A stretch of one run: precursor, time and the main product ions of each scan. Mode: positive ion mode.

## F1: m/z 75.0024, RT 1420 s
mass	56.966	56.981	57.006	58.968	60.986	62.982	63.011	66.478	66.516	75.002
height	12	2	1	3	7	12	1	20	1	100

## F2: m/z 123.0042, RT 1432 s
mass	56.963	60.987	64.998	75.003	76.997	79.053	84.937	86.956	88.955	90.904	90.977	92.995	104.958	104.996
height	6	27	49	51	100	6	8	42	7	78	43	31	19	10

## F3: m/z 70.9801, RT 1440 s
mass	70.981	71.011	71.050	71.080	71.300
height	17	1	100	2	1

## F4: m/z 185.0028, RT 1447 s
mass	84.957	86.958	106.974	120.930	122.970	136.985	138.934	138.965	146.960	148.959	152.980	154.985	166.964	166.997
height	11	9	10	6	35	100	16	50	9	17	34	6	14	17

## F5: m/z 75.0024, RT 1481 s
mass	60.966	65.976	75.003
height	38	100	85

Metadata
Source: Mus musculus
Mass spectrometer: 6545 Q-TOF LC/MS
Extract: chloroform-methanol-water (1:3:1)
Latitude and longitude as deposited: 40.00 N, 83.02 W
Treatment: LPS ARDS plus IL10 engineered EVs
Health: ARDS model
Material: bronchoalveolar lavage fluid
Title: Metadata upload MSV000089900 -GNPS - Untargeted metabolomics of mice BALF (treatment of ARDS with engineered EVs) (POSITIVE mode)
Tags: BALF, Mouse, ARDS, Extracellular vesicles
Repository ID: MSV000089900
